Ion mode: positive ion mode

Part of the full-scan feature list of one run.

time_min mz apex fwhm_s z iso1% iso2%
3.77 913.695 3.0e3 3 - - -
3.77 768.076 2.6e3 2 - - -
3.77 740.027 2.5e3 2 3 134 -
3.77 768.239 2.4e3 2 - - -
3.77 581.704 2.1e3 1 - - -
3.77 761.913 9.5e3 3 3 71 -
3.77 761.745 8.8e3 2 3 114 -
3.77 914.296 8.7e3 3 - - -
3.77 913.901 6.6e3 3 - - -
3.77 914.694 3.4e3 2 - - -
3.77 913.683 3.4e3 2 - - -
3.77 768.395 2.9e3 3 - - -
3.77 921.682 2.6e3 2 - - -
3.77 921.877 2.0e3 2 - - -
3.78 914.091 9.1e3 2 - - -
3.78 913.888 7.8e3 3 - - -
3.78 914.494 5.6e3 3 - - -
3.78 216.950 2.2e3 39 - - -
3.78 768.407 4.0e3 3 - - -
3.79 401.113 2.2e3 2 - - -
3.79 104.008 2.0e3 5 - - -
3.79 385.147 9.6e3 2 1 17 -
3.79 364.129 2.8e3 2 - - -
3.80 806.573 2.8e3 2 - - -
3.81 398.761 3.4e3 17 - - -
3.81 282.907 3.1e3 4 - - -
3.81 818.729 2.9e3 2 3 102 -
3.81 144.982 2.9e3 52 - - -
3.81 219.896 2.8e3 16 - - -
3.81 478.327 2.7e3 28 - - -
3.81 344.875 2.5e3 20 - - -
3.81 440.259 2.2e3 10 - - -
3.82 232.927 7.3e3 238 - - -
3.82 231.907 5.5e3 4 - - -
3.82 780.544 2.4e3 3 - - -
3.82 239.966 7.2e3 3 - - -
3.82 363.217 7.0e3 2 - - -
3.82 124.086 6.2e3 38 - - -
3.82 204.174 5.4e3 2 - - -
3.82 759.573 5.2e3 10 - - -
3.83 844.055 2.8e3 2 - - -
3.83 245.914 2.2e3 4 - - -
3.83 806.564 2.1e3 2 - - -
3.83 315.178 3.5e3 3 - - -
3.83 844.454 2.8e3 2 - - -
3.83 733.018 2.3e3 3 - - -
3.84 188.917 2.4e3 23 - - -
3.84 399.770 6.1e3 19 2 50 -
3.84 249.918 2.5e3 9 - - -
3.85 274.965 2.1e3 6 - - -
3.85 361.200 8.0e3 3 - - -
3.85 785.049 3.8e3 3 3 100 -
3.85 389.248 3.0e3 4 - - -
3.86 754.517 2.4e3 1 - - -
3.87 734.467 6.2e3 2 1 47 -
3.87 257.979 3.0e3 8 - - -
3.87 464.052 2.0e3 1 - - -
3.89 810.592 3.0e3 2 - - -
3.89 784.582 4.3e3 8 - - -
3.90 239.966 4.3e3 3 - - -
3.90 741.295 6.0e3 3 - - -
3.90 734.568 2.2e3 5 - - -
3.91 838.621 3.4e3 3 - - -
3.91 847.971 3.0e3 3 - - -
3.92 762.589 4.2e3 4 - - -
3.93 782.566 1.2e4 15 - - -
3.93 838.386 3.7e3 3 - - -
3.93 806.573 3.0e3 11 - - -
3.94 758.568 9.1e3 22 - - -
3.94 950.236 4.9e3 5 - - -
3.94 838.504 4.0e3 3 - - -
3.94 791.979 3.2e3 3 - - -
3.94 780.551 4.3e3 9 1 61 -
3.94 762.601 3.6e3 4 - - -
3.95 950.364 4.1e3 4 - - -
3.95 812.762 4.0e3 3 - - -
3.95 783.568 5.1e3 17 - - -
3.95 808.583 4.5e3 17 - - -
3.95 785.587 4.2e3 5 - - -
3.95 810.603 2.6e3 5 - - -
3.95 994.225 2.3e3 2 - - -
3.96 786.599 7.8e3 22 - - -
3.96 831.563 5.1e3 3 - - -
3.96 831.678 2.7e3 2 - - -
3.97 757.706 2.7e3 2 - - -
3.97 841.337 1.1e4 5 - - -
3.97 841.447 9.6e3 3 - - -
3.97 658.571 6.9e3 3 - - -
3.97 946.313 6.6e3 3 - - -
3.97 841.560 6.5e3 3 - - -
3.97 883.412 6.0e3 6 - - -
3.97 631.339 4.9e3 6 - - -
3.97 883.532 4.9e3 6 - - -
3.97 237.002 3.1e3 4 - - -
3.97 809.582 2.8e3 11 - - -
3.97 858.733 2.8e3 2 - - -
3.98 797.215 1.0e4 3 - - -
3.98 688.505 9.4e3 3 - - -
3.98 890.592 7.0e3 3 - - -
3.98 942.307 5.1e3 2 - - -
3.98 883.782 2.0e3 2 - - -
3.98 586.237 6.0e3 3 - - -
3.98 591.186 5.5e3 2 - - -
3.98 393.173 4.3e3 2 - - -
3.98 333.598 3.5e3 2 - - -
3.98 759.573 3.3e3 4 - - -
3.99 787.603 4.2e3 9 - - -
3.99 797.430 4.0e3 2 - - -
3.99 823.422 3.4e3 3 - - -
4.00 851.341 4.9e3 2 - - -
4.00 658.237 2.7e3 2 - - -
4.00 317.131 2.2e3 8 - - -
4.01 787.600 4.2e3 6 - - -
4.01 842.503 3.0e3 2 - - -
4.01 198.941 1.3e4 1 - - -
4.01 273.956 7.7e3 2 - - -
4.02 873.195 3.1e3 3 - - -
4.02 788.620 2.6e3 12 - - -
4.03 882.413 5.0e3 5 - - -
4.03 137.987 2.7e3 148 - - -
4.03 992.588 2.4e3 3 - - -
4.03 690.851 2.8e3 4 - - -
4.04 934.496 2.9e3 4 - - -
4.04 257.975 2.2e3 3 - - -
4.04 762.603 2.7e3 2 - - -
4.05 756.545 5.7e3 4 - - -
4.05 883.352 2.9e3 2 - - -
4.05 657.235 1.2e4 14 - - -
4.05 800.406 2.7e3 3 - - -
4.06 759.559 2.4e3 3 - - -
4.06 810.592 2.2e3 6 - - -
4.06 239.966 3.8e3 2 - - -
4.07 512.197 6.2e3 16 - - -
4.07 658.247 5.1e3 13 - - -
4.07 946.381 3.6e3 3 - - -
4.07 762.593 2.5e3 5 - - -
4.07 800.215 2.3e3 3 - - -
4.07 846.608 2.1e3 3 3 178 -
4.07 803.296 2.0e3 3 - - -
4.08 621.211 2.0e3 4 - - -
4.08 847.120 4.0e3 3 - - -
4.08 847.457 2.4e3 2 - - -
4.09 366.140 8.8e3 16 - - -
4.09 690.977 2.1e3 3 - - -
4.10 797.005 4.3e3 2 - - -
4.11 756.548 3.0e3 2 - - -
4.11 881.350 2.4e3 2 - - -
4.13 296.117 4.0e3 2 - - -
4.13 126.990 2.3e3 3 - - -
4.14 299.112 4.1e3 3 - - -
4.14 345.205 3.2e3 2 - - -
4.14 787.605 2.5e3 4 - - -
4.15 347.160 2.4e3 2 - - -
4.15 841.564 2.6e3 3 - - -
4.16 759.227 2.8e3 3 - - -
4.16 185.113 2.6e3 9 - - -
4.16 369.144 2.3e3 2 - - -
4.16 803.288 2.1e3 6 - - -
4.16 946.307 2.2e3 3 - - -
4.17 375.233 4.1e3 2 - - -
4.17 808.584 2.6e3 2 - - -
4.19 213.145 3.3e3 3 - - -
4.19 627.530 2.3e3 3 - - -
4.19 784.584 2.2e3 5 - - -
4.20 257.975 2.8e3 4 - - -
4.20 841.233 2.7e3 2 - - -
4.20 282.903 2.1e3 11 - - -
4.21 487.153 3.4e3 2 - - -
4.21 255.010 2.8e3 6 - - -
4.21 493.170 2.0e3 2 - - -
4.22 236.999 3.9e3 14 - - -
4.22 357.137 3.4e3 4 - - -
4.23 266.174 6.8e3 3 - - -
4.23 226.182 4.8e3 3 - - -
4.24 782.558 3.0e3 4 - - -
4.25 239.969 5.1e3 3 - - -
4.25 249.918 2.1e3 14 - - -
4.26 830.384 2.0e3 3 - - -
4.26 56.966 2.3e3 20 - - -
4.27 292.077 3.7e3 3 - - -
4.27 356.076 2.2e3 2 - - -
4.27 439.165 2.8e3 2 - - -
4.28 290.073 7.1e3 3 - - -
4.28 239.966 5.5e3 10 - - -
4.28 890.705 2.1e3 3 - - -
4.29 202.216 6.0e3 2 - - -
4.29 218.977 2.2e3 5 - - -
4.29 398.342 2.1e3 1 - - -
4.30 282.903 2.4e3 3 - - -
4.31 353.228 3.4e3 2 - - -
4.31 851.626 2.3e3 5 - - -
4.31 782.565 3.2e3 18 - - -
4.32 236.999 4.4e3 6 - - -
4.32 255.010 2.7e3 4 - - -
4.32 163.074 2.2e3 2 - - -
4.32 239.969 6.0e3 3 - - -
4.33 272.936 5.9e3 4 - - -
4.34 177.950 3.1e3 4 - - -
4.35 199.188 6.4e3 19 - - -
4.36 262.236 1.0e4 3 - - -
4.36 219.899 2.9e3 25 - - -
4.37 225.914 2.2e3 3 - - -
4.38 282.907 2.4e3 4 - - -
4.39 239.966 6.1e3 3 - - -
4.39 323.081 2.4e3 2 - - -
4.39 163.073 2.2e3 3 - - -
4.40 245.138 3.1e3 3 - - -
4.40 226.218 2.3e3 2 - - -
4.40 246.151 3.9e3 3 - - -
4.40 585.269 3.0e3 2 - - -
4.41 216.101 4.4e3 2 - - -
4.42 255.010 3.0e3 9 - - -
4.42 236.999 4.4e3 2 - - -
4.42 357.190 4.2e3 3 - - -
4.42 278.027 2.4e3 15 - - -
4.43 210.186 3.4e3 3 - - -
4.43 786.601 2.9e3 5 - - -
4.43 256.954 2.6e3 31 - - -
4.45 219.896 2.9e3 3 - - -
4.46 786.589 2.5e3 2 - - -
4.46 813.494 2.1e3 3 - - -
4.46 329.156 2.9e3 4 - - -
4.47 168.024 2.8e3 31 - - -
4.47 873.280 2.2e3 3 - - -
4.48 177.954 3.4e3 10 - - -
4.48 399.770 2.7e3 14 - - -
4.48 873.476 2.0e3 2 - - -
4.49 272.933 6.7e3 2 - - -
4.49 627.535 3.3e3 25 - - -
4.49 236.999 4.1e3 2 - - -
4.49 229.139 2.4e3 14 - - -
4.51 786.597 2.9e3 31 - - -
4.51 192.137 2.4e3 3 - - -
4.51 316.055 1.4e4 1 - - -
4.51 231.909 7.3e3 71 - - -
4.51 280.097 6.8e3 2 - - -
4.51 273.955 5.5e3 40 - - -
4.51 216.951 3.6e3 123 - - -
4.52 141.958 4.8e3 35 - - -
4.53 257.979 3.1e3 34 - - -
4.54 181.123 3.4e3 3 - - -
4.54 282.903 2.8e3 5 - - -
4.54 266.094 2.2e3 2 - - -
4.55 301.075 2.6e3 35 - - -
4.55 204.888 2.0e3 4 - - -
4.56 249.918 2.4e3 17 - - -
4.56 557.219 7.1e3 3 - - -
4.56 90.526 3.7e3 31 - - -
4.56 399.773 2.8e3 3 - - -
4.58 790.558 2.6e3 10 - - -
4.59 239.966 6.7e3 11 - - -
4.59 399.766 2.5e3 5 - - -
4.59 177.954 3.3e3 3 - - -
4.59 232.207 2.1e3 2 - - -
4.60 287.173 6.1e3 3 - - -
4.60 126.990 4.1e3 8 - - -
4.60 278.027 2.4e3 6 - - -
4.61 126.994 4.0e3 8 - - -
4.61 260.925 2.1e3 21 - - -
4.61 272.936 7.4e3 11 - - -
4.61 758.567 3.2e3 24 - - -
4.61 255.010 2.6e3 3 - - -
4.62 367.136 5.8e3 3 - - -
4.62 316.248 4.5e3 2 - - -
4.62 393.172 4.3e3 2 - - -
4.62 627.533 3.3e3 13 1 44 -
4.62 202.014 2.0e3 51 - - -
4.63 375.162 4.8e3 3 - - -
4.63 282.907 3.1e3 6 - - -
4.64 239.966 6.3e3 2 - - -
4.64 229.139 2.8e3 9 - - -
4.64 250.177 8.0e3 7 - - -
4.64 218.974 2.4e3 6 - - -
4.65 399.773 3.0e3 9 - - -
4.65 96.961 2.6e3 169 - - -
4.67 279.092 1.0e4 6 - - -
4.67 239.969 6.8e3 9 - - -
4.67 301.076 3.7e3 20 - - -
4.67 260.925 2.0e3 3 - - -
4.68 362.196 2.4e3 3 - - -
4.68 218.977 2.4e3 3 - - -
4.69 272.933 6.9e3 5 - - -
4.70 365.169 2.8e3 2 - - -
4.70 399.768 2.8e3 3 - - -
4.70 271.188 8.4e3 3 - - -
4.70 126.995 3.8e3 3 - - -
4.70 229.139 3.0e3 5 - - -
4.71 237.002 4.4e3 4 - - -
4.71 126.990 3.9e3 3 - - -
4.71 975.503 2.6e3 3 - - -
4.71 782.555 2.2e3 2 - - -
4.71 344.213 2.1e3 2 - - -
4.73 223.066 3.1e3 2 - - -
4.73 782.562 2.2e3 17 - - -
4.73 308.125 2.1e3 2 - - -
4.74 583.257 8.1e3 2 1 28 -
4.75 177.954 3.4e3 20 - - -
4.75 255.010 3.0e3 10 - - -
4.76 236.999 4.8e3 15 - - -
4.76 255.013 2.7e3 3 - - -
4.76 218.974 2.4e3 4 - - -
4.76 241.976 2.3e3 3 - - -
4.76 236.073 2.0e3 19 - - -
4.76 279.092 7.2e3 15 1 21 -
4.77 278.027 2.6e3 8 - - -
4.77 272.936 7.4e3 3 - - -
4.77 256.954 2.9e3 19 - - -
4.77 168.566 2.0e3 77 - - -
4.78 359.290 3.4e3 3 - - -
4.78 206.189 2.9e3 3 - - -
4.79 173.930 2.5e3 60 - - -
4.80 225.911 2.8e3 17 - - -
4.80 256.958 3.0e3 2 - - -
4.81 260.925 2.3e3 15 - - -
4.82 257.979 3.3e3 14 - - -
4.82 218.974 2.4e3 5 - - -
4.83 272.936 7.4e3 3 - - -
4.83 353.156 4.3e3 2 - - -
4.83 241.976 2.0e3 4 - - -
4.86 309.132 8.4e3 3 1 14 -
4.86 627.534 2.7e3 7 - - -
4.86 365.278 6.0e3 3 - - -
4.86 343.295 3.7e3 3 - - -
4.87 240.232 4.0e3 3 - - -
4.87 282.903 3.5e3 4 - - -
4.87 344.875 2.6e3 56 - - -
4.87 232.927 7.2e3 17 - - -
4.87 255.157 3.2e3 2 - - -
4.87 278.030 2.3e3 3 - - -
4.88 249.918 2.5e3 83 - - -
4.89 219.896 2.9e3 4 - - -
4.89 350.140 3.2e3 3 - - -
4.90 256.954 3.2e3 10 - - -
4.90 171.141 2.6e3 3 - - -
4.90 256.266 2.6e3 3 - - -
4.91 272.933 7.1e3 5 - - -
4.91 301.283 3.1e3 2 - - -
4.91 289.926 2.3e3 92 - - -
4.92 491.237 2.6e3 2 - - -
4.92 208.943 5.6e3 119 - - -
4.92 229.139 3.2e3 6 - - -
4.93 318.299 2.4e3 3 - - -
4.93 282.903 3.2e3 3 - - -
4.94 273.958 2.8e3 3 - - -
4.94 255.010 2.5e3 8 - - -
4.94 282.907 3.4e3 4 - - -
4.95 218.977 2.2e3 3 - - -
4.95 245.917 2.0e3 13 - - -
4.96 344.218 4.0e3 2 - - -
4.97 348.079 4.8e3 4 2 45 -
4.97 700.128 7.1e3 3 1 36 -
4.97 684.161 6.1e3 3 1 36 -
4.97 357.086 5.9e3 3 2 40 -
4.98 236.999 4.5e3 12 - - -
4.98 336.572 3.8e3 4 2 36 -
4.98 557.167 2.6e3 3 - - -
4.98 288.291 1.0e4 3 1 17 -
4.98 357.082 5.6e3 4 - - -
4.99 385.308 4.0e3 2 - - -
4.99 245.077 3.7e3 3 - - -
4.99 70.013 2.1e3 79 - - -
5.01 198.941 1.3e4 21 1 12 13
5.01 318.880 1.0e4 1 - - -
5.01 101.951 8.6e3 3 - - -
5.01 280.098 6.9e3 3 - - -
5.01 273.955 4.6e3 14 - - -
5.01 100.113 3.6e3 2 - - -
5.01 204.891 2.0e3 8 - - -
5.02 758.567 2.4e3 15 - - -
5.02 254.249 5.6e3 2 - - -
5.03 272.257 8.0e3 3 - - -
5.03 257.979 3.4e3 35 - - -
5.04 260.238 3.5e3 3 - - -
5.04 282.903 3.2e3 2 - - -
5.05 169.046 2.7e3 138 - - -
5.05 171.993 2.1e3 103 - - -
5.05 217.107 2.2e3 4 - - -
5.06 128.019 7.6e3 174 - - -
5.06 255.010 2.8e3 6 - - -
5.06 414.762 2.1e3 3 - - -
5.07 202.015 2.2e3 43 - - -
5.07 165.988 2.2e3 11 - - -
5.08 158.961 1.0e4 120 - - -
5.08 272.936 8.2e3 11 - - -
5.08 82.015 5.2e3 83 - - -
5.09 229.139 3.2e3 3 - - -
5.09 443.232 3.1e3 3 - - -
5.09 278.027 2.5e3 21 - - -
5.10 239.969 8.2e3 10 - - -
5.10 236.999 4.2e3 17 - - -
5.10 219.899 3.4e3 59 - - -
5.10 261.110 2.2e3 8 - - -
5.11 215.158 1.2e4 3 - - -
5.11 491.229 8.1e3 2 1 24 50
5.11 318.107 5.9e3 3 - - -
5.11 535.205 5.1e3 2 1 26 93
5.11 320.104 2.8e3 3 - - -
5.11 247.891 2.0e3 3 - - -
5.12 279.092 7.0e3 5 - - -
5.12 229.142 3.1e3 4 - - -
